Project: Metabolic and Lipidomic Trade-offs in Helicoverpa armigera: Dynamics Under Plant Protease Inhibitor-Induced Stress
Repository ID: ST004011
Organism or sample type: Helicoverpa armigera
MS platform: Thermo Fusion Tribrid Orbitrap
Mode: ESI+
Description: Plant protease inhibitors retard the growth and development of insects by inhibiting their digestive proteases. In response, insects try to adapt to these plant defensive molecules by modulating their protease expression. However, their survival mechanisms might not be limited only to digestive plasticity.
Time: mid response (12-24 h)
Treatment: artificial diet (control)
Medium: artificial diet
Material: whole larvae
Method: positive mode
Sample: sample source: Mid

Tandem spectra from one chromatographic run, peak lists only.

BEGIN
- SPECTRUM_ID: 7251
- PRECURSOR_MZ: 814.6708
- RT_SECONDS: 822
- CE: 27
               m/z  интенсивность (%)
          597.4838                  5
          519.4374                  4
          517.4215                  9
          197.0795                 24
          184.0721                100
          121.1005                  2
          109.1006                  2
           95.0851                  4
           86.0960                  3
           81.0695                  3
END

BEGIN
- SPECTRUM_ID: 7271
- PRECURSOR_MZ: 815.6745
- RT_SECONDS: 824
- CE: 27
               m/z  интенсивность (%)
          598.4871                  5
          520.4406                  4
          519.4372                  2
          518.4249                  7
          517.4214                  5
          198.0828                  4
          197.0795                 16
          185.0756                 11
          184.0721                100
          109.1007                  2
           95.0851                  3
           86.0961                  3
           81.0695                  3
END

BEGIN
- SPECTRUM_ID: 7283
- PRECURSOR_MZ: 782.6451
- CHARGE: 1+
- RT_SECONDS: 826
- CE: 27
               m/z  интенсивность (%)
          184.0720                100
          167.0692                 14
          149.1315                  4
          135.1160                  3
          123.1162                  3
          121.1005                  3
          109.1006                  5
          107.0849                  2
           95.0850                  6
           86.0960                  3
           81.0695                  4
END

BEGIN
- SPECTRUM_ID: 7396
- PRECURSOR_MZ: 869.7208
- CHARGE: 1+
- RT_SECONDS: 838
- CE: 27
               m/z  интенсивность (%)
          869.7142                100
          641.5060                  5
          615.4918                  1
          613.4756                  7
          600.5037                  1
          599.4971                  1
          587.4603                  4
          578.5179                  1
          577.5099                  1
          572.4692                  1
          571.4660                  2
          549.4852                  1
          406.8005                  1
          321.2377                  7
          319.2216                  3
          293.2066                  1
          185.0757                  2
          184.0721                 21
          109.1005                  1
           95.0851                  1
           86.0959                  1
           81.0694                  1
END

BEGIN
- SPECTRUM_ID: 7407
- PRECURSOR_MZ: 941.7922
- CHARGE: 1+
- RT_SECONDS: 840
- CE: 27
               m/z  интенсивность (%)
          874.0225                 41
          853.7663                 36
          650.4268                 38
          644.5271                 93
          644.0610                 44
          630.5447                 54
          628.5319                 83
          616.4981                 62
          615.4930                 35
          613.4790                 43
          600.5048                 54
          579.2314                 36
          406.7029                 50
          337.8169                 34
          261.2191                 51
          121.1004                 39
          109.1005                 44
           99.8911                 42
           95.0849                100
           93.0694                 59
           81.0695                 56
END

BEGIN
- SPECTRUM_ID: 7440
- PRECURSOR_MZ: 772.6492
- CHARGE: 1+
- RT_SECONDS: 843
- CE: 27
               m/z  интенсивность (%)
          413.3058                  7
          184.0722                 20
          161.0256                  6
          143.0153                100
          115.0206                 31
           89.0052                  9
END

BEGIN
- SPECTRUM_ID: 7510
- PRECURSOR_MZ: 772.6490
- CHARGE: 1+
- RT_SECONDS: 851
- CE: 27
               m/z  интенсивность (%)
          772.6435                  3
          413.3066                  6
          184.0721                 47
          161.0258                  5
          143.0153                100
          115.0206                 31
           89.0051                  9
END

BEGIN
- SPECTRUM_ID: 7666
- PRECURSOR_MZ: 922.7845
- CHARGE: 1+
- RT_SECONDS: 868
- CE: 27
               m/z  интенсивность (%)
          627.5304                 32
          625.5143                100
          622.5413                 15
          621.5311                 29
          620.5282                 27
          607.5538                 29
          606.5471                 22
          605.5427                 22
          603.5291                 19
          601.5148                 19
          599.4996                 46
          597.4841                 34
          337.2719                 13
          263.2351                 15
          149.1314                 16
          135.1158                 16
          123.1159                 15
          121.1004                 21
          109.1006                 29
           97.1007                 15
           95.0850                 30
           81.0695                 29
END

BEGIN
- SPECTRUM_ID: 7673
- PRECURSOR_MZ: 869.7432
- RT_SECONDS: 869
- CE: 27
               m/z  интенсивность (%)
          600.5035                 56
          599.4996                 60
          597.4826                 23
          575.4982                 25
          574.4891                 16
          573.4841                 86
          572.4717                100
          571.4683                 58
          337.2719                 11
          263.2352                 18
          261.2194                 13
          245.2248                 12
          184.0721                 84
          149.1313                 12
          135.1160                 18
          123.1159                 22
          121.1004                 24
          109.1006                 23
          107.0848                 12
           95.0851                 36
           93.0692                 12
           81.0694                 34
END

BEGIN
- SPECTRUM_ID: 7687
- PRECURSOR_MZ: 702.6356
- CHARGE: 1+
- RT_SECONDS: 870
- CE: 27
               m/z  интенсивность (%)
          415.3074                  5
          414.3093                  5
          163.0217                  4
          162.0295                  2
          161.0258                  8
          145.0111                 52
          144.0189                 30
          143.0155                100
          117.0165                 15
          116.0240                  8
          115.0207                 32
           91.0010                  7
           90.0085                  2
           89.0052                 17
END

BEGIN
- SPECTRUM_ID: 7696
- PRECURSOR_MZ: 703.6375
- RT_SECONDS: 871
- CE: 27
               m/z  интенсивность (%)
          416.3054                  5
          415.3064                  5
          414.3094                  2
          163.0216                  8
          162.0294                  2
          161.0257                  4
          146.0143                 16
          145.0111                100
          144.0188                 29
          143.0153                 65
          118.0197                  4
          117.0164                 30
          116.0239                  9
          115.0206                 23
           91.0009                 16
           90.0085                  3
           89.0051                 13
END

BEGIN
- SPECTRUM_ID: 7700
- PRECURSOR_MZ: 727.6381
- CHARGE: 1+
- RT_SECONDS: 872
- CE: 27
               m/z  интенсивность (%)
          707.0722                 47
          692.6583                100
          406.2895                 53
          375.8298                 41
          324.8418                 41
          252.7413                 41
          242.8068                 42
          197.1322                 40
           77.9163                 43
END

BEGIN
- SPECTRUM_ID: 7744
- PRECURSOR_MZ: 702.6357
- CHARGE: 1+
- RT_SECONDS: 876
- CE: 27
               m/z  интенсивность (%)
          415.3064                  5
          414.3088                  5
          163.0217                  4
          162.0293                  3
          161.0256                  7
          145.0110                 55
          144.0188                 32
          143.0153                100
          117.0164                 17
          116.0239                  7
          115.0206                 33
           91.0009                  9
           90.0083                  3
           89.0051                 18
END

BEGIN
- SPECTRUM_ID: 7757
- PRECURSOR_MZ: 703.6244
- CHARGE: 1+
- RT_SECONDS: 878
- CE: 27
               m/z  интенсивность (%)
          416.3044                  5
          415.3066                  4
          184.0723                  5
          181.0316                  2
          163.0217                  8
          162.0289                  3
          161.0257                  5
          146.0145                 17
          145.0111                100
          144.0188                 25
          143.0153                 65
          118.0195                  5
          117.0164                 32
          116.0240                  8
          115.0206                 24
           91.0009                 18
           90.0084                  2
           89.0051                 12
END

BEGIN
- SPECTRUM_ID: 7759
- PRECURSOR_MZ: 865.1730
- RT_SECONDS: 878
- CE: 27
               m/z  интенсивность (%)
          591.4945                  6
          579.5283                  3
          578.5189                 13
          577.5151                100
          564.5001                  2
          551.4998                  9
          549.4805                  2
          265.2506                  6
          239.2348                  4
          137.1316                  3
          111.1161                  2
          109.1003                  3
           95.0851                  7
           83.0850                  2
           81.0693                  4
END

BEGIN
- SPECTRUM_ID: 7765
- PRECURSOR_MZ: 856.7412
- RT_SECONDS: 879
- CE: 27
               m/z  интенсивность (%)
          856.7386                 26
          601.5161                 12
          600.5028                 25
          599.4991                100
          559.4685                 61
          337.2711                 44
          313.2715                  5
          263.2345                  5
          223.2045                  6
          205.1938                 16
          184.0722                 25
          149.1314                 10
          135.1157                 10
          123.1159                 11
          121.1004                 17
          109.1005                 15
          107.0847                  6
           97.1004                  5
           95.0851                 19
           93.0691                  8
           83.0851                  5
           81.0694                 17
END

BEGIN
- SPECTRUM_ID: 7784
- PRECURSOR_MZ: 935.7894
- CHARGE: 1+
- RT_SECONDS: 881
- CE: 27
               m/z  интенсивность (%)
          636.5615                  3
          620.5712                  3
          620.5230                  3
          618.5514                  3
          571.7219                  2
          448.1507                  2
          411.7846                  2
          406.3561                  2
          406.3259                  3
          406.2408                  2
          121.0677                  2
           81.0524                 11
           80.0491                100
END

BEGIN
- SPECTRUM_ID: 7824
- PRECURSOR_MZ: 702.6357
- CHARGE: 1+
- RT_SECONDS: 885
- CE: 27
               m/z  интенсивность (%)
          415.3094                  5
          414.3080                  5
          163.0215                  5
          162.0293                  2
          161.0257                  8
          145.0110                 53
          144.0188                 29
          143.0152                100
          117.0164                 15
          116.0239                  9
          115.0206                 31
           91.0009                  8
           89.0051                 17
END

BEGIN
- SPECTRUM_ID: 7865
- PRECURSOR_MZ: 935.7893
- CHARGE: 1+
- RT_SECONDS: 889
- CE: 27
               m/z  интенсивность (%)
          737.1685                  9
          699.8104                  9
          622.5795                 13
          620.5729                 13
          571.3215                  9
          384.2385                  8
          271.1618                  9
          232.7350                  7
          192.9294                  7
          148.8504                 15
          148.8398                 15
          148.8281                 12
          148.8170                  7
           80.0491                100
END

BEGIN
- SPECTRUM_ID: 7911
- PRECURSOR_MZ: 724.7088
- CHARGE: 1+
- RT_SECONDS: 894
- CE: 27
               m/z  интенсивность (%)
          724.7039                100
          496.4962                  8
          495.4934                  7
          494.4893                  2
          468.4653                  7
          467.4621                  7
          466.4585                  2
          439.4312                  1
          427.7682                  1
          406.1555                  1
          313.2984                  1
          312.2952                  2
          311.2925                  1
          285.2670                  4
          284.2643                 13
          283.2611                 12
          257.2367                  3
          256.2333                 12
          255.2299                 10
          169.9221                  1
          117.8371                  1
          115.9706                  1
END

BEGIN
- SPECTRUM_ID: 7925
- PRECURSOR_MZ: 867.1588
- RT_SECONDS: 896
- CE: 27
               m/z  интенсивность (%)
          858.2051                 36
          850.9876                 31
          606.5422                 43
          592.5273                 30
          568.5232                 31
          567.5121                 52
          566.5093                100
          565.5068                 67
          282.0949                 33
          269.8922                 32
          103.8836                 26
           87.9504                 27
END

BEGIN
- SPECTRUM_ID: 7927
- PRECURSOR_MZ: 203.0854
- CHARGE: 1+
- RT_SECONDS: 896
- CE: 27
               m/z  интенсивность (%)
          181.1917                 99
          179.1868                 80
          116.9277                 76
          102.0914                100
END

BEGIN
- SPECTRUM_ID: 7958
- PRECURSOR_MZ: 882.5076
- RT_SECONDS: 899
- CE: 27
               m/z  интенсивность (%)
          599.4977                100
          468.1671                 24
          406.2386                 30
          406.2078                 27
          406.1720                 28
          406.0788                 22
          113.0479                 24
END

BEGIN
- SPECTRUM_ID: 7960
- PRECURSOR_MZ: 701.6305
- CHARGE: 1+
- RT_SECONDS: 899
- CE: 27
               m/z  интенсивность (%)
          414.3094                  5
          413.3067                  4
          161.0256                  9
          144.0188                 18
          143.0153                100
          116.0239                  4
          115.0206                 29
           89.0051                 17
END

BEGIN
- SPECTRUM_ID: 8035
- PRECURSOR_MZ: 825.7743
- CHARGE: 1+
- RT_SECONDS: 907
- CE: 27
               m/z  интенсивность (%)
          580.5332                  4
          579.5292                  2
          552.5030                100
          551.4997                 47
          524.4717                  5
          523.4690                  3
          240.2385                  3
          239.2353                  7
          123.1161                  3
          109.1006                  4
           97.1007                  2
           95.0851                  6
           85.1007                  2
           83.0851                  3
           81.0695                  3
END

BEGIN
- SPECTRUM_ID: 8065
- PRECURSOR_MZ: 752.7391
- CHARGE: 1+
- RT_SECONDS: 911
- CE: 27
               m/z  интенсивность (%)
          752.7350                100
          524.5264                  5
          523.5246                  4
          522.5219                  1
          514.5095                  1
          496.4962                  8
          495.4930                  8
          494.4901                  3
          468.4665                  2
          467.4622                  4
          466.4594                  1
          406.3980                  1
          406.3693                  1
          313.2988                  2
          312.2960                  5
          311.2925                  4
          285.2674                  4
          284.2643                 13
          283.2612                 11
          257.2361                  2
          256.2337                  6
          255.2299                  7
END

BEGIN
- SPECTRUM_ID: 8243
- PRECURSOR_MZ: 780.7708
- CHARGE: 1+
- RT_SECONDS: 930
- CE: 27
               m/z  интенсивность (%)
          780.7657                100
          552.5584                  2
          551.5552                  1
          550.5526                  1
          541.5320                  1
          524.5269                  8
          523.5237                  7
          522.5210                  2
          496.4960                  4
          495.4924                  4
          494.4893                  1
          406.3922                  1
          313.2996                  2
          312.2952                  8
          311.2924                  5
          285.2675                  4
          284.2643                 13
          283.2610                 11
          256.2336                  3
          255.2303                  3
          195.1869                  1
          184.0719                  5
END

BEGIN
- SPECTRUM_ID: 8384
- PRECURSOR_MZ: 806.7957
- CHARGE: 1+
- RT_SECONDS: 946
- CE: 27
               m/z  интенсивность (%)
          806.7908                100
          578.5831                  2
          568.5628                  1
          550.5522                 19
          540.5302                  1
          522.5210                 14
          311.2922                 20
          283.2611                 27
          255.2301                  3
END

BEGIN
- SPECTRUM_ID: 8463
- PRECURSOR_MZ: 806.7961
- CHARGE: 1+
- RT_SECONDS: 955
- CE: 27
               m/z  интенсивность (%)
          806.7906                100
          623.4952                  1
          578.5821                  2
          568.5620                  1
          550.5521                 18
          540.5316                  1
          522.5209                 14
          311.2922                 20
          283.2610                 26
          255.2300                  3
END

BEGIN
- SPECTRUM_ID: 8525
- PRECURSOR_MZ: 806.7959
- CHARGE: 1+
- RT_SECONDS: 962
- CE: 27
               m/z  интенсивность (%)
          806.7908                100
          623.4960                  1
          578.5817                  2
          550.5525                 19
          522.5211                 15
          445.3476                  1
          406.3127                  1
          406.2801                  1
          311.3132                  1
          311.2923                 21
          283.2612                 27
          255.2297                  3
          184.0724                  1
          146.9807                  1
END

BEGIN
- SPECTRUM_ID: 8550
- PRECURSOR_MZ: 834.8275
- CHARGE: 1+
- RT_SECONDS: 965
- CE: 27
               m/z  интенсивность (%)
          834.8217                100
          596.5951                  1
          578.5832                 14
          568.5619                  1
          550.5521                 18
          311.2921                 26
          283.2611                 21
END

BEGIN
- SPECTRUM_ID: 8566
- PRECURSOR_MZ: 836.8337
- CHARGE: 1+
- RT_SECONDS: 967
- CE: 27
               m/z  интенсивность (%)
          836.8284                100
          580.5902                  7
          579.5869                  6
          578.5862                  1
          577.5150                  1
          563.4999                  1
          552.5586                  9
          551.5555                  8
          550.5526                  2
          406.4043                  1
          406.3755                  1
          406.3470                  1
          313.2979                  4
          312.2954                 14
          311.2923                 11
          292.1944                  1
          285.2672                  3
          284.2643                 11
          283.2609                  9
          212.8266                  1
           92.9831                  1
           92.9793                  3
END

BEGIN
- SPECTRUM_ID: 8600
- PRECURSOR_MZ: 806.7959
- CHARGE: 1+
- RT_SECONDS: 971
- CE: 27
               m/z  интенсивность (%)
          806.7904                100
          623.4943                  5
          550.5517                 18
          522.5209                 16
          441.9011                  1
          406.2217                  1
          406.1859                  1
          406.1468                  2
          406.1074                  1
          334.1714                  1
          311.2924                 18
          283.2612                 31
          255.2298                  3
          223.2611                  1
          184.1153                  1
          184.0720                  2
          176.8428                  1
          166.9853                  1
          157.0768                  1
          146.9803                  2
          101.9553                  1
           95.0322                  1
END

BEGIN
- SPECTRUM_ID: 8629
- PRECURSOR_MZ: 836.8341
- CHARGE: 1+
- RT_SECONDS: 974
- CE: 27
               m/z  интенсивность (%)
          836.8283                100
          580.5926                  5
          579.5865                  5
          578.5881                  1
          563.4988                  3
          552.5581                  9
          551.5558                  8
          550.5555                  1
          537.4849                  2
          426.1509                  1
          406.4898                  1
          406.4642                  1
          406.4374                  1
          406.3665                  1
          313.2991                  3
          312.2956                 14
          311.2925                 10
          285.2676                  3
          284.2639                  8
          283.2611                  9
           92.9795                  3
           83.0404                  1
END

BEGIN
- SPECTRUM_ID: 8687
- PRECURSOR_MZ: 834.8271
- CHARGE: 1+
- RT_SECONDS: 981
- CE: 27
               m/z  интенсивность (%)
          834.8219                100
          596.5922                  1
          578.5837                 15
          568.5619                  1
          550.5522                 18
          406.3622                  1
          311.3131                  1
          311.2923                 24
          283.2611                 21
          255.2299                  1
          184.0717                  1
          133.0851                  1
END

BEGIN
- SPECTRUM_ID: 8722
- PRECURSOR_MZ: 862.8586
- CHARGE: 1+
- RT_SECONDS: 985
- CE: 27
               m/z  интенсивность (%)
          862.8529                100
          606.6141                  6
          596.5939                  1
          578.5832                 25
          563.5004                  1
          311.2922                 36
          283.2611                  9
           95.8749                  1
           95.8710                  3
END

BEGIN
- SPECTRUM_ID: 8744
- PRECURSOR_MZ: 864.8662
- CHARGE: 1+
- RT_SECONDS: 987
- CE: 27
               m/z  интенсивность (%)
          864.8598                100
          608.6242                  2
          607.6177                  2
          591.5290                  2
          580.5906                 12
          579.5861                 11
          578.5833                  3
          577.5148                  2
          565.5150                  3
          418.4995                  1
          406.7531                  1
          406.6963                  1
          406.6624                  1
          313.2989                  6
          312.2957                 17
          311.2923                 16
          293.9066                  1
          285.2685                  1
          284.2645                  3
          283.2608                  5
           96.0976                  2
           96.0939                  3
END

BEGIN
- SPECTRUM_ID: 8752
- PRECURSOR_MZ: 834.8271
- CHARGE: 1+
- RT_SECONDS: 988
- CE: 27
               m/z  интенсивность (%)
          834.8216                100
          660.7488                  1
          596.5951                  1
          578.5836                 13
          568.5588                  1
          561.4859                  1
          550.5522                 16
          537.4857                  1
          523.6563                  1
          520.3448                  1
          465.0885                  1
          378.9843                  1
          311.2922                 23
          303.2169                  1
          283.2613                 18
          275.8883                  1
          261.0710                  1
          191.8696                  1
          177.9634                  1
          133.0849                  1
           89.0588                  1
           84.0167                  1
END

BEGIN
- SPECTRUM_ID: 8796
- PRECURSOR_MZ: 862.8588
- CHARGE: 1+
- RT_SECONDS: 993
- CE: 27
               m/z  интенсивность (%)
          862.8529                100
          606.6145                  6
          596.5935                  2
          578.5832                 27
          311.2922                 38
          283.2612                 10
           95.8748                  2
           95.8709                  3
END

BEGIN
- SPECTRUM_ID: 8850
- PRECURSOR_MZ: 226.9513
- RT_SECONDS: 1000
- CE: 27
               m/z  интенсивность (%)
          171.1114                  2
           90.9762                100
END

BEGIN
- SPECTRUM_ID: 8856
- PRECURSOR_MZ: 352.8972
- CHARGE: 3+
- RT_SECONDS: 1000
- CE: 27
               m/z  интенсивность (%)
          868.8583                  3
          335.2916                  5
          321.6807                  4
          297.1680                  8
          293.2095                  6
          293.1721                  9
          255.1208                 13
          237.1106                100
          226.9500                  9
          217.0797                  7
          216.9213                 37
          209.1158                 25
          181.0484                  3
          173.5036                 19
          173.4945                  5
          158.9630                 65
          148.9340                  6
          147.0793                  6
           90.9762                 82
           82.5916                  3
           81.0692                  4
           80.9475                 87
END

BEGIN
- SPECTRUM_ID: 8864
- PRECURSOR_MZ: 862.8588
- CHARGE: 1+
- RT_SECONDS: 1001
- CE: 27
               m/z  интенсивность (%)
          862.8527                100
          698.3901                  1
          656.0195                  1
          606.6147                  6
          603.5291                  2
          596.5923                  2
          589.5201                  1
          578.5834                 25
          577.5146                  1
          571.5811                  1
          565.5133                  2
          563.4986                  3
          474.7374                  1
          405.9968                  1
          405.7360                  1
          324.0982                  1
          311.2921                 41
          283.2608                 10
          266.2982                  1
          216.9206                  1
           95.8708                  3
           82.9440                  1
END

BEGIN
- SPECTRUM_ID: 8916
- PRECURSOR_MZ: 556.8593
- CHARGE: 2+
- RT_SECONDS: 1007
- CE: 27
               m/z  интенсивность (%)
          957.6118                  2
          561.7079                  2
          371.2253                  7
          352.8947                 12
          226.9498                100
          216.9211                 86
          198.9552                  3
          177.1108                  5
          173.4996                 14
          158.9630                 18
          133.0851                 10
           90.9760                  6
           89.0590                  7
           80.9472                  6
END

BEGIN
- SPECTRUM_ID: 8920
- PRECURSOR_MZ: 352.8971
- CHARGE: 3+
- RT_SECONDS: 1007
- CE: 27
               m/z  интенсивность (%)
         1052.6904                  4
          335.2917                  5
          297.1676                  9
          293.2090                  4
          293.1727                 14
          255.1210                  9
          249.2761                  4
          237.1104                 96
          226.9500                 15
          217.0796                  9
          216.9211                 44
          209.1154                 32
          178.8294                  3
          173.5036                 11
          161.6572                  3
          158.9630                 69
          148.9345                  6
          115.0743                  4
           95.0850                  4
           90.9762                100
           82.3143                  3
           80.9474                100
END

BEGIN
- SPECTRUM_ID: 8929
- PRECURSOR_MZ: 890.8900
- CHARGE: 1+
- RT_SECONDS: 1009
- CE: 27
               m/z  интенсивность (%)
          890.8839                100
          624.6249                  2
          606.6143                 31
          603.5325                  3
          591.5312                  6
          464.2041                  1
          412.8481                  1
          406.2418                  2
          406.2113                  1
          406.1667                  1
          390.8883                  1
          339.3230                  2
          311.2922                 41
          311.2713                  1
          226.9501                  2
          172.8880                  1
           98.9894                  2
           98.9855                  4
           95.0848                  1
           76.9377                  1
END

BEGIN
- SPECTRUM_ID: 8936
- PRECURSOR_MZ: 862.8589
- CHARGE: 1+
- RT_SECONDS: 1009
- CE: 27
               m/z  интенсивность (%)
          862.8527                100
          788.7550                  2
          695.0359                  2
          606.6129                  5
          603.5248                  3
          589.5114                  3
          578.5837                 31
          575.5018                  2
          563.5001                  5
          523.3266                  2
          327.6920                  2
          311.2922                 33
          283.2605                 10
          257.9870                  2
           95.8711                  2
END

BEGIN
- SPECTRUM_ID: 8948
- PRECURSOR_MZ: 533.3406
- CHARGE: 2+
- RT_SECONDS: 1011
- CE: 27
               m/z  интенсивность (%)
          767.3141                  9
          723.4374                  8
          704.6058                  8
          468.1465                  8
          339.1527                 11
          275.3521                  8
          270.9756                 11
          221.1365                 15
          199.1238                 22
          177.1110                 49
          173.4996                 40
          157.6414                  8
          155.0980                 14
          146.0926                 14
          133.0851                100
          131.0696                 10
          124.8569                  8
          124.0795                  9
          102.0667                 25
           89.0593                 84
           87.0435                 12
           80.0540                 18
END

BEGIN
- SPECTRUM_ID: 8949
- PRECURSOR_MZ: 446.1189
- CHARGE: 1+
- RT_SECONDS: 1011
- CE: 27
               m/z  интенсивность (%)
          360.0262                100
          359.0259                 30
          343.9953                  7
          342.9948                  2
          342.0162                 20
          341.0152                  5
          339.3540                  2
          325.9851                  6
          324.9841                  3
          241.7694                  2
          226.0415                  4
          225.0412                  7
          168.0539                  4
          167.0542                 19
          150.0431                  5
          149.0441                 18
          133.0848                  3
          102.0670                  2
           92.0599                  2
           92.0563                  4
           91.0569                 29
           89.0590                  6
END

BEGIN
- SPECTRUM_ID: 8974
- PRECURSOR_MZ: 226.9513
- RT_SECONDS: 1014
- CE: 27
               m/z  интенсивность (%)
          171.1115                  3
           90.9762                100
END

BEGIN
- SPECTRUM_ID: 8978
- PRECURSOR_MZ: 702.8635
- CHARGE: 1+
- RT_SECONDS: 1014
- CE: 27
               m/z  интенсивность (%)
          430.9130                  2
          406.3022                  2
          406.1335                  2
          362.9233                 11
          328.0125                  2
          226.9499                100
          184.0718                  2
          158.9631                 13
          133.0850                  5
           90.9761                  6
           89.0589                  3
END

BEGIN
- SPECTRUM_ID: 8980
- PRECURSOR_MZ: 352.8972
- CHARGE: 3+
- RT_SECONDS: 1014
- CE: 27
               m/z  интенсивность (%)
          750.0407                  3
          407.7791                  4
          335.2908                  5
          297.1674                  6
          293.2091                  6
          293.1732                 12
          255.1207                 13
          237.1104                 89
          226.9497                 18
          217.0796                  8
          216.9213                 36
          209.1157                 35
          187.1487                  4
          173.4962                 10
          158.9630                 81
          148.9344                  5
          112.3101                  4
          111.0987                  3
           95.0850                  4
           90.9762                100
           81.0695                  4
           80.9474                 97
END

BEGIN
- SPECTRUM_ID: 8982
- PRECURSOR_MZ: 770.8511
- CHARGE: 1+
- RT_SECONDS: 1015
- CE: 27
               m/z  интенсивность (%)
          766.5121                  3
          718.5184                  4
          616.4963                  3
          430.9123                  5
          408.9877                  3
          405.0180                  3
          362.9243                 21
          294.9406                  3
          239.0802                  3
          226.9499                100
          205.2042                  3
          184.0722                 11
          158.9632                 14
          100.8947                  3
           90.9763                  7
           77.0864                  3
END

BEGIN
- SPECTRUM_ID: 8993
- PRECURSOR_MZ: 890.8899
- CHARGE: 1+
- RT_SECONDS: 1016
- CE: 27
               m/z  интенсивность (%)
          890.8842                100
          823.4751                  2
          752.7722                  2
          606.6136                 30
          603.5290                  4
          591.5308                  5
          577.5146                  3
          420.1612                  2
          406.0304                  3
          406.0004                  3
          351.0381                  2
          311.2922                 45
          244.1662                  2
          226.9813                  2
          201.8202                  2
          175.9167                  2
          170.1533                  2
          122.9254                  2
          114.8738                  2
           98.9859                  4
END

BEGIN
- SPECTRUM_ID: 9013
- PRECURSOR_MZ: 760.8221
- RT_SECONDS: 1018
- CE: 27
               m/z  интенсивность (%)
          420.8829                  4
          362.9247                  3
          352.8958                  9
          226.9499                 27
          216.9213                 15
          185.0759                  2
          184.0721                100
          158.9631                  4
           86.0959                  2
END

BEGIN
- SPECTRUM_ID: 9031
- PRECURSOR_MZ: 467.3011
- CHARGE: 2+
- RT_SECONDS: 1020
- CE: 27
               m/z  интенсивность (%)
          749.9717                  7
          664.0944                  7
          406.7984                  7
          406.6527                  7
          362.0230                  8
          284.1447                  8
          268.1605                  6
          221.1372                 10
          199.1244                 20
          177.1109                 37
          173.5045                 29
          173.4952                 18
          155.0984                 14
          152.5684                  7
          146.0932                 14
          133.0852                 89
          124.0801                 14
          102.0672                 17
           97.7664                  7
           89.0593                100
           87.0436                 10
           80.0541                 19
END

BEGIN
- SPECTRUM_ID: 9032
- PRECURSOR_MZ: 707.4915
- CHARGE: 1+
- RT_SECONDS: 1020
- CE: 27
               m/z  интенсивность (%)
          658.7360                 65
          640.7070                 62
          626.0544                 60
          607.3840                 76
          551.3246                100
          454.9667                 70
          441.2940                 60
          407.9694                 55
          407.9340                 64
          308.7451                 58
          234.8324                 56
          231.1141                 54
          204.8955                 55
          202.8627                 71
          121.8801                 62
           99.1199                 69
           79.0536                 59
END

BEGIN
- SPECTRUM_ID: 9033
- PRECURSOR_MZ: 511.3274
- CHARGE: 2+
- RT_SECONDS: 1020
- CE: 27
               m/z  интенсивность (%)
          533.0489                  6
          425.2662                 10
          307.6428                  6
          221.1374                 16
          217.3533                  6
          199.1242                 15
          177.1109                 42
          173.5016                 21
          155.0983                 13
          148.8632                  6
          148.8549                 10
          148.8431                  9
          148.8320                 11
          148.8127                  7
          133.0852                100
          129.0536                 13
          124.0798                  6
          102.0670                  9
           89.0593                 82
           87.0435                  8
           85.1003                  6
           80.0539                 13
END

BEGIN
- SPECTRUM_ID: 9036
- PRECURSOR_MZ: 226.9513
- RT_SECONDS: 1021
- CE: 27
               m/z  интенсивность (%)
          171.1117                  2
           90.9762                100
END

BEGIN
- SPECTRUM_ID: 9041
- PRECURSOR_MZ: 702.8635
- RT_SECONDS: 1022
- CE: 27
               m/z  интенсивность (%)
          362.9236                 11
          294.9379                  3
          226.9499                100
          184.0715                  2
          158.9631                 12
          143.0153                  2
          133.0849                  4
           90.9759                  5
           89.0590                  4
END

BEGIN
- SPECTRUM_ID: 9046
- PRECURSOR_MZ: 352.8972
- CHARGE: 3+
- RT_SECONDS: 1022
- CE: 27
               m/z  интенсивность (%)
          405.7773                  6
          335.2930                  4
          297.1670                  6
          293.2093                 12
          293.1730                 12
          265.1779                  5
          255.1213                 13
          237.1107                100
          226.9505                 16
          217.0804                  7
          216.9214                 40
          209.1160                 34
          173.5042                 25
          173.4946                 14
          158.9631                 83
          151.5040                  4
          148.9342                  4
          147.0795                  4
           95.0851                  5
           90.9762                 95
           81.0695                  4
           80.9475                 98
END

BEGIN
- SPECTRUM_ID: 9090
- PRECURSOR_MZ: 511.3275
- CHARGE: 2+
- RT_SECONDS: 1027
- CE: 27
               m/z  интенсивность (%)
          997.4402                  8
          782.0718                  6
          689.5330                  8
          455.3126                 10
          425.2647                 10
          421.4264                  6
          402.8528                  7
          344.3381                  6
          221.1368                 20
          199.1242                 11
          177.1110                 55
          173.4974                 52
          155.0980                 11
          146.0928                 10
          133.0851                100
          124.0798                 11
          111.0435                 11
          102.0670                 14
           89.0593                 91
           87.0434                 16
           81.6858                  7
           80.0539                  7
END

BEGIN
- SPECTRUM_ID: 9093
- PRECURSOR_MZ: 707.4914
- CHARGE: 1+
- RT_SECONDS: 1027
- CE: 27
               m/z  интенсивность (%)
          703.6902                 59
          691.2621                 57
          607.3849                100
          474.0405                 55
          455.2220                 64
          452.3152                 59
          406.3281                 84
          403.7026                 59
          402.9934                 60
          320.2751                 55
          229.8327                 59
           91.1093                 63
           90.1239                 60
END

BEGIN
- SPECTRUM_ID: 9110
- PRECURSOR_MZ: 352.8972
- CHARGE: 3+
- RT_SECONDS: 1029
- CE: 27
               m/z  интенсивность (%)
          962.1414                  3
          480.9448                  3
          376.5365                  4
          358.7169                  3
          335.2933                  7
          297.1678                  5
          293.2090                 10
          293.1730                 12
          255.1213                 14
          237.1105                100
          226.9501                 20
          217.0799                 10
          216.9214                 35
          209.1162                 28
          191.1326                  3
          173.4995                 30
          158.9632                 76
          148.9345                  5
          147.0790                  4
           90.9762                 96
           80.9475                 88
           79.6283                  3
END
